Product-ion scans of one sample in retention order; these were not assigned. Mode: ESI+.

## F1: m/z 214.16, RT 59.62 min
168.0565 <100>, 187.0304 <14>

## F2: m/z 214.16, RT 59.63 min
211.1530 <100>, 197.1997 <44>, 210.1429 <28>, 158.0996 <24>, 209.2136 <24>, 179.2104 <18>, 180.0010 <5>

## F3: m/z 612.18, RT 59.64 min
357.0665 <100>, 355.0690 <62>, 356.0691 <36>, 221.0836 <24>, 417.0334 <13>, 149.0444 <12>, 402.9815 <11>, 281.0502 <11>, 283.0473 <10>, 299.0605 <9>, 223.0797 <9>, 239.0942 <8>, 264.2680 <8>, 285.0084 <8>, 301.0582 <7>, 491.0531 <6>, 222.0842 <6>, 287.0055 <6>, 282.0508 <5>, 241.0911 <4>, 415.0350 <4>, 420.9908 <4>

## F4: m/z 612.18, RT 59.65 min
357.0550 <100>, 355.0747 <56>, 356.0784 <39>, 579.0930 <11>, 595.0800 <8>, 373.1394 <7>, 264.3141 <6>, 555.3416 <5>, 221.0509 <4>, 281.0305 <4>, 283.0189 <3>, 371.0734 <2>, 556.3616 <2>, 223.0536 <2>, 554.3767 <2>, 282.0569 <2>, 593.5826 <2>

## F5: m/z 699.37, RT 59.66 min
682.4546 <100>, 323.3412 <79>, 325.3862 <50>, 324.3682 <42>, 681.7759 <37>, 342.0186 <23>, 305.3398 <13>, 340.0790 <13>, 341.0447 <11>, 306.3401 <9>, 680.5748 <8>, 679.5228 <3>

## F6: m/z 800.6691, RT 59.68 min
184.0762 <100>, 782.7921 <14>, 185.0688 <11>, 757.6599 <8>, 659.7882 <4>, 781.8344 <3>

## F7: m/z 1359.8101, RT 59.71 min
994.8531 <100>, 1156.8446 <41>, 995.7958 <35>, 1157.8378 <27>, 670.3256 <7>, 730.1099 <3>

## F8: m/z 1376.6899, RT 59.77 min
1173.0192 <100>, 1342.2863 <100>, 1175.1648 <86>, 1011.8870 <73>, 686.7668 <46>, 820.8760 <46>, 928.5516 <13>

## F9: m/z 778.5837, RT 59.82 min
392.2878 <100>, 387.2980 <34>, 760.6312 <15>, 637.5106 <6>, 294.3558 <3>, 392.9221 <3>, 390.3140 <2>, 184.0301 <2>, 418.3081 <2>

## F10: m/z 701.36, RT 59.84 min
684.4354 <100>, 325.3568 <54>, 324.3445 <46>, 683.7300 <44>, 342.0725 <30>, 323.3522 <21>, 682.6837 <15>, 326.3354 <13>, 307.3109 <12>, 343.0298 <11>, 641.6750 <9>, 306.2118 <8>, 645.7435 <5>, 643.7533 <4>, 665.7787 <4>, 340.9957 <4>, 681.7227 <3>, 568.7221 <3>, 167.1280 <3>, 305.1768 <3>, 575.4305 <2>, 670.1364 <2>

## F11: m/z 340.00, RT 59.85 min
340.0039 <100>, 276.0420 <39>, 130.9911 <36>, 196.9826 <9>, 218.9845 <4>, 121.0186 <3>, 263.0105 <3>, 230.0207 <3>, 91.0082 <3>, 104.0160 <3>, 105.0238 <2>, 216.9894 <2>, 118.9914 <2>, 124.0226 <1>, 168.9880 <1>, 248.0111 <1>, 309.9933 <1>

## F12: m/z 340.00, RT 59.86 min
276.1129 <100>, 263.0563 <27>, 104.1348 <17>, 219.0672 <16>, 131.1014 <11>, 322.3766 <7>, 266.3163 <6>, 109.1476 <5>, 169.1070 <4>, 124.0661 <4>, 304.3321 <3>, 165.1897 <3>, 230.0969 <3>, 197.2059 <2>, 309.9846 <2>, 192.8423 <2>

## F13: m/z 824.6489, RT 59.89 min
184.0602 <100>, 683.6751 <16>, 454.5496 <15>, 455.5342 <8>, 807.6825 <6>, 765.6899 <5>, 185.0678 <3>, 682.8566 <3>, 807.0369 <2>

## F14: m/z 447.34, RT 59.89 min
289.1320 <100>, 141.1282 <85>, 307.2157 <30>, 99.1222 <22>, 149.0207 <6>, 429.5054 <4>, 287.1082 <2>

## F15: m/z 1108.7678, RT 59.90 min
227.1996 <100>, 255.2309 <55>, 283.2625 <20>, 264.2682 <8>, 228.2025 <6>, 133.0854 <5>, 95.0846 <4>, 325.3326 <4>, 806.7897 <4>, 356.0927 <3>, 275.7209 <3>, 971.8829 <3>, 284.2675 <3>, 508.9282 <3>, 267.8422 <3>, 799.8077 <3>, 396.4484 <3>, 431.1192 <3>, 207.7694 <3>, 514.6129 <3>, 658.0522 <3>, 323.7307 <3>

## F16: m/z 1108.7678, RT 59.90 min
1090.9250 <100>, 604.6620 <56>, 928.8325 <13>, 946.8248 <10>, 766.8288 <8>, 622.6416 <8>, 784.7325 <4>, 945.9725 <4>, 586.7565 <3>, 255.2337 <3>, 283.3065 <2>

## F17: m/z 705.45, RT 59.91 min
687.6749 <100>, 564.6354 <35>, 184.0759 <33>, 686.6824 <25>, 649.4902 <21>, 688.4579 <18>, 647.5029 <15>, 645.6968 <15>, 392.3819 <13>, 393.3542 <11>, 669.8057 <11>, 617.6034 <7>, 364.3036 <6>, 575.7802 <6>, 607.6060 <5>, 283.2241 <5>, 629.7814 <5>, 689.0723 <5>, 593.0320 <4>, 668.6971 <4>, 394.3386 <4>, 327.3585 <4>

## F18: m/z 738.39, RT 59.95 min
266.2832 <100>, 267.2867 <77>, 311.2937 <31>, 294.3146 <18>, 295.3177 <13>, 361.2719 <8>, 656.7714 <7>, 184.0714 <7>, 236.2361 <6>, 553.1656 <6>, 268.2922 <6>, 283.2574 <6>, 131.1374 <5>, 719.8743 <5>, 360.8403 <5>, 288.8486 <5>, 354.8469 <5>, 105.0179 <5>, 220.7991 <5>, 459.9074 <4>, 333.3491 <4>, 185.1162 <4>

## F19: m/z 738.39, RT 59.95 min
311.2950 <100>, 378.2517 <93>, 695.6605 <74>, 720.7672 <63>, 482.5494 <45>, 703.8553 <31>, 295.3096 <31>, 368.3745 <29>, 665.6932 <29>, 719.8297 <27>, 361.3301 <27>, 268.2733 <23>, 682.7671 <22>, 551.4917 <21>, 677.9515 <20>, 721.7987 <20>, 678.7177 <17>, 664.5750 <16>, 663.6271 <16>, 597.6279 <15>, 467.3641 <15>, 613.6216 <13>

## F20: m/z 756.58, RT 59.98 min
615.6565 <100>, 365.3124 <82>, 364.3578 <70>, 392.3845 <46>, 393.3558 <45>, 366.2798 <37>, 738.7039 <33>, 391.4177 <19>, 394.3258 <11>, 737.7267 <6>, 363.3625 <4>, 267.3209 <3>, 266.3252 <3>

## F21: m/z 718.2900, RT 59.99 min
577.6011 <100>, 184.0613 <50>, 700.7764 <19>, 699.8233 <18>, 379.3505 <14>, 378.3950 <11>, 364.3768 <5>, 380.3477 <4>, 393.3655 <4>, 365.4010 <4>, 392.4343 <3>, 661.7656 <3>, 340.3768 <3>, 405.3727 <3>, 478.4910 <2>, 394.4179 <2>

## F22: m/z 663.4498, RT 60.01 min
495.2635 <100>, 551.3265 <75>, 607.3887 <21>, 439.2012 <13>

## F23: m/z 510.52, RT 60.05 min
493.5232 <100>, 492.5972 <29>, 326.3355 <4>, 454.2584 <3>, 311.3655 <2>, 325.3174 <2>

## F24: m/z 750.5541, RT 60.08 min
663.5385 <100>, 184.1542 <90>, 390.3368 <79>, 364.3752 <63>, 609.5022 <43>, 732.5780 <40>, 361.3700 <40>, 387.3411 <23>, 185.1744 <21>, 340.2626 <17>, 565.6161 <15>, 715.7520 <11>, 733.6021 <10>, 607.2174 <9>, 285.1823 <7>, 656.1258 <7>, 714.1672 <7>, 284.3419 <7>, 690.8674 <7>, 720.9355 <6>, 633.6970 <6>, 689.9263 <6>

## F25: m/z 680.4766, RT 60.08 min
663.5317 <100>, 311.3106 <44>, 662.5850 <28>, 427.2652 <5>, 309.1691 <5>, 322.3740 <3>, 581.7722 <2>, 424.7790 <2>, 545.1627 <2>, 617.9105 <2>, 645.1932 <2>, 168.0935 <2>

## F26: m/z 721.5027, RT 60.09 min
184.1090 <100>, 580.8127 <14>, 704.7983 <14>, 185.0567 <9>, 371.1646 <7>, 703.6653 <5>, 665.5905 <4>, 663.7509 <3>, 685.6450 <3>, 686.8564 <2>, 659.4978 <2>

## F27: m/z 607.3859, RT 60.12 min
495.2638 <100>, 439.2015 <29>, 551.3268 <28>, 383.1390 <3>, 607.3893 <2>

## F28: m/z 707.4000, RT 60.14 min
690.2687 <100>, 322.0519 <96>, 351.3388 <87>, 333.3575 <26>, 184.0655 <21>, 651.6096 <8>, 688.6777 <8>, 690.9526 <3>

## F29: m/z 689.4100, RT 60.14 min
633.4398 <100>, 577.3781 <46>, 521.3161 <8>, 184.0734 <4>, 632.4205 <2>, 576.3655 <2>

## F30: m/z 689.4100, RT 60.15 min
633.4658 <100>, 671.7146 <11>, 577.3552 <10>, 632.5969 <4>, 670.6926 <2>

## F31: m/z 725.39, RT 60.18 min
707.6345 <100>, 364.2306 <99>, 669.5444 <94>, 365.2841 <59>, 668.5800 <40>, 361.3003 <28>, 706.6942 <24>, 311.3433 <23>, 708.4870 <20>, 362.3001 <19>, 351.3743 <13>, 666.6752 <12>, 627.4645 <12>, 665.6865 <11>, 664.7291 <9>, 613.6373 <8>, 266.3182 <7>, 690.7291 <7>, 667.7365 <6>, 651.6337 <6>, 689.6924 <6>, 592.7369 <6>

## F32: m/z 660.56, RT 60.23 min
643.5991 <100>, 339.3018 <74>, 642.8635 <18>, 625.5429 <17>, 287.2274 <11>, 361.2458 <11>, 269.2568 <5>

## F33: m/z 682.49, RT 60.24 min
664.6476 <100>, 311.3282 <62>, 396.3914 <60>, 395.3900 <37>, 342.3013 <36>, 312.3230 <35>, 665.7397 <31>, 376.2741 <31>, 341.3526 <30>, 626.5369 <26>, 297.2749 <23>, 646.7208 <20>, 598.6948 <20>, 647.7971 <10>, 570.6306 <9>, 440.3340 <9>, 624.7905 <8>, 283.2464 <7>, 674.0212 <7>, 539.3541 <7>, 499.8733 <6>, 439.4896 <6>

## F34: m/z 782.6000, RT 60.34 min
184.0729 <100>, 392.3224 <53>, 393.3260 <37>, 391.3170 <31>, 95.0850 <13>, 390.3064 <10>, 97.1007 <8>, 121.1008 <7>, 109.1008 <7>, 418.3387 <7>, 293.3024 <7>, 292.2990 <6>, 93.0693 <6>, 641.5873 <6>, 135.1165 <6>, 111.1164 <5>, 107.0851 <5>, 419.3422 <5>, 389.3040 <5>, 123.1165 <4>, 124.9995 <4>, 96.0884 <3>

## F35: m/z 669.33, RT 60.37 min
651.6613 <100>, 295.2655 <65>, 652.3318 <61>, 650.6506 <53>, 613.4265 <41>, 311.2706 <30>, 339.3907 <28>, 283.2626 <26>, 340.0375 <13>, 313.2765 <12>, 312.3300 <12>, 387.4094 <11>, 633.6293 <7>, 277.2407 <6>, 557.2913 <6>, 632.6476 <5>, 284.3284 <4>, 369.3848 <4>, 215.1820 <3>, 386.8081 <3>, 611.8884 <3>, 577.4680 <3>

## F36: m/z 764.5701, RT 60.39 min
102.1272 <100>, 184.0727 <73>, 185.0761 <16>, 186.0771 <6>, 293.3035 <3>, 292.2982 <3>, 262.2519 <2>

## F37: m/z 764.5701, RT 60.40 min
579.5549 <100>, 184.0702 <85>, 185.1064 <16>, 746.7997 <11>, 721.6656 <11>, 584.7018 <10>, 623.6367 <9>, 186.0805 <8>, 663.5907 <8>, 292.3452 <6>, 378.4431 <4>, 747.7521 <4>, 703.8124 <3>, 745.8242 <3>, 262.3162 <3>, 664.8623 <3>, 640.7134 <3>, 675.7151 <2>, 665.7346 <2>

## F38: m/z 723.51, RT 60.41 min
373.0419 <100>, 371.0456 <68>, 372.0483 <56>, 184.0728 <53>, 340.0034 <26>, 667.4782 <17>, 185.0758 <14>, 186.0772 <8>, 611.4177 <7>, 169.9987 <5>, 718.5560 <5>, 649.0324 <5>, 203.8533 <5>, 218.7499 <5>, 97.9283 <4>, 254.7283 <4>, 414.8938 <4>, 414.8755 <4>, 97.1264 <4>

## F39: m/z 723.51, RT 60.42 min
706.4241 <100>, 371.0081 <69>, 667.5338 <50>, 373.0235 <46>, 664.5285 <41>, 371.9979 <38>, 705.8141 <37>, 184.0277 <20>, 339.9785 <16>, 704.6567 <13>, 349.3378 <11>, 663.5749 <9>, 636.1505 <8>, 185.0189 <8>, 608.3114 <7>, 451.4543 <6>, 599.5386 <6>, 580.1579 <5>, 186.0993 <5>, 538.0698 <5>, 552.0715 <5>, 594.2800 <4>

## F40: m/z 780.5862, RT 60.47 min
390.3741 <100>, 392.3435 <87>, 391.4424 <38>, 389.4358 <36>, 762.7194 <28>, 639.6489 <19>, 364.3484 <9>, 417.3917 <6>, 393.0851 <3>, 418.3275 <3>, 292.3403 <2>

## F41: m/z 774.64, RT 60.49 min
184.0670 <100>, 633.6468 <70>, 632.6697 <11>, 631.6518 <6>, 756.7475 <4>, 185.0334 <4>, 687.5836 <3>

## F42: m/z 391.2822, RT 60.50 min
149.0091 <100>, 279.1266 <84>, 113.1071 <28>, 167.0296 <19>, 261.2480 <12>, 71.0758 <12>, 292.3127 <12>, 373.4537 <8>, 95.0533 <4>, 317.3694 <3>, 135.1739 <3>, 205.2634 <3>, 173.1789 <3>, 177.2006 <2>, 163.1823 <2>, 123.1514 <2>, 119.1401 <2>

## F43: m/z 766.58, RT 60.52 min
406.3594 <100>, 361.2885 <23>, 748.6895 <22>, 625.6423 <15>, 378.3068 <13>, 392.2980 <12>, 389.3278 <5>, 184.1069 <4>, 406.9917 <4>, 375.3595 <3>, 581.7202 <3>

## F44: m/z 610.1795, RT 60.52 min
355.0690 <100>, 553.3336 <43>, 221.0838 <35>, 285.0088 <30>, 281.0504 <22>, 149.0444 <19>, 400.9833 <18>, 497.2705 <16>, 266.9980 <15>, 281.2467 <14>, 299.0609 <14>, 282.2502 <13>, 239.0942 <12>, 253.2157 <11>, 552.3315 <10>, 415.0360 <9>, 310.2820 <8>, 254.2190 <7>, 496.2673 <7>, 309.2778 <6>, 554.3362 <6>, 591.6212 <6>

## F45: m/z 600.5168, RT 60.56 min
383.3684 <100>, 439.4467 <80>, 411.4021 <13>, 582.6749 <4>, 383.9843 <2>, 583.6102 <2>, 355.3046 <2>, 440.0995 <2>

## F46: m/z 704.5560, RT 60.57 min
392.3180 <100>, 313.2662 <20>, 686.6221 <14>, 364.3273 <3>, 393.0225 <3>

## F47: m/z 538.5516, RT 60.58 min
239.2362 <100>, 267.2673 <88>, 538.5522 <29>, 183.1739 <8>, 323.3298 <7>, 520.5438 <5>, 300.3253 <4>, 272.2939 <3>, 211.2052 <3>, 95.0850 <3>, 109.1008 <2>

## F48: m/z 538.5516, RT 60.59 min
267.2686 <100>, 239.2355 <91>, 520.5753 <20>, 300.3452 <18>, 272.3002 <12>, 323.3428 <9>, 521.3748 <5>, 183.1572 <5>, 282.2950 <3>, 239.9425 <3>, 295.3328 <3>, 284.2831 <2>

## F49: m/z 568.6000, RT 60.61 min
568.5990 <100>, 300.3252 <24>, 296.3304 <17>, 312.3251 <10>, 550.5923 <10>, 549.5781 <6>, 297.3338 <5>, 311.3130 <5>, 310.3097 <4>, 267.2674 <3>, 268.2711 <2>, 97.1006 <2>, 284.2938 <2>, 532.5809 <1>, 282.3144 <1>, 298.3116 <1>, 301.3286 <1>, 111.1165 <1>, 95.0850 <1>, 109.1009 <1>, 328.3549 <1>, 272.2943 <1>

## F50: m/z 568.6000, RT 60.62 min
550.6696 <100>, 551.6508 <23>, 549.6984 <18>, 301.3451 <10>, 267.3284 <8>, 505.6167 <8>, 268.3371 <7>, 532.6786 <6>

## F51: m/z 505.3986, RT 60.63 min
487.5625 <100>, 486.6508 <10>, 137.0923 <10>, 151.1856 <10>, 123.0850 <9>, 193.1790 <8>, 449.4754 <7>, 447.5447 <7>, 351.3825 <7>, 295.3531 <6>, 337.3849 <6>, 488.5674 <6>, 125.1494 <5>, 179.1710 <5>, 446.7023 <4>, 281.3351 <4>, 379.4167 <4>, 267.3035 <4>, 407.4978 <4>, 389.4389 <4>, 109.0428 <4>, 111.1232 <4>

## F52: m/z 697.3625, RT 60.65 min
323.3252 <100>, 680.2331 <81>, 340.0252 <28>, 305.3369 <19>, 678.7297 <6>, 677.7069 <2>

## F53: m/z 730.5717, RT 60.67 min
364.2627 <100>, 367.3008 <33>, 418.2873 <24>, 392.2626 <23>, 712.5554 <23>, 339.2945 <5>, 313.2696 <3>, 266.2883 <3>, 364.9415 <2>

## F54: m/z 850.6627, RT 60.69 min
184.0313 <100>, 709.7161 <22>, 791.6304 <21>, 480.5891 <9>, 255.2276 <7>, 667.6478 <5>, 832.8018 <3>, 371.1181 <3>, 833.6125 <3>, 790.7159 <3>, 184.9890 <3>, 311.3321 <2>

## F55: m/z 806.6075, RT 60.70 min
418.3310 <100>, 390.2722 <57>, 389.3654 <34>, 417.4759 <29>, 788.6065 <28>, 665.5707 <20>, 416.3011 <9>, 444.3264 <4>, 421.3217 <3>, 364.3369 <3>, 762.6637 <3>, 420.3313 <3>, 391.3256 <2>, 184.0707 <2>, 292.3397 <2>, 621.6459 <2>, 388.4710 <2>

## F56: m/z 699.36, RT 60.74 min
681.9523 <100>, 682.6181 <85>, 323.3726 <81>, 325.4005 <41>, 324.4014 <41>, 475.3860 <21>, 340.0930 <14>, 341.1107 <13>, 680.4525 <12>, 342.0260 <10>, 639.7682 <9>, 643.7292 <9>, 641.8724 <7>, 663.7962 <6>, 439.4939 <6>, 454.5187 <6>, 485.5644 <6>, 362.4427 <6>, 642.6063 <5>, 515.6278 <4>, 354.3815 <4>, 524.5863 <4>

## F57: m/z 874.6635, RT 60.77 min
184.0749 <100>, 689.7148 <64>, 733.7385 <50>, 212.1607 <11>, 815.7463 <9>, 688.8560 <7>, 856.8225 <7>, 814.6394 <5>, 687.6736 <5>, 857.7892 <4>, 564.5187 <4>, 691.6602 <3>, 309.2601 <2>

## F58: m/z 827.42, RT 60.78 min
184.0428 <100>, 185.0739 <23>, 809.8607 <18>, 186.1283 <14>, 784.6271 <13>, 686.6546 <11>, 307.2904 <9>, 783.7274 <8>, 642.6508 <7>, 767.8224 <6>, 768.7675 <6>, 685.7261 <4>, 339.9805 <3>, 769.7950 <3>, 808.9547 <3>, 810.6174 <3>, 684.5720 <2>, 262.0931 <2>

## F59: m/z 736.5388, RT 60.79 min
294.3143 <100>, 184.0728 <87>, 185.0764 <21>, 186.0771 <8>, 266.2837 <8>, 124.9994 <5>, 95.0847 <2>

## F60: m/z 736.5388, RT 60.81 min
294.3331 <100>, 663.5482 <67>, 184.0635 <64>, 719.6378 <36>, 551.5725 <30>, 718.6053 <29>, 185.0604 <17>, 676.7924 <14>, 701.8201 <13>, 465.5355 <10>, 675.7358 <8>, 437.4661 <8>, 448.4707 <7>, 463.5026 <6>, 700.9553 <6>, 612.8426 <6>, 186.1051 <6>, 575.7231 <6>, 439.4719 <6>, 662.6826 <5>, 451.4721 <5>, 674.0213 <5>

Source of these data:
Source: Homo sapiens
Mass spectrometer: LTQ Orbitrap Velos
Treatment: mock infection
Extract: MPLEx chloroform phase (lipids)
Time: 12 h
Material: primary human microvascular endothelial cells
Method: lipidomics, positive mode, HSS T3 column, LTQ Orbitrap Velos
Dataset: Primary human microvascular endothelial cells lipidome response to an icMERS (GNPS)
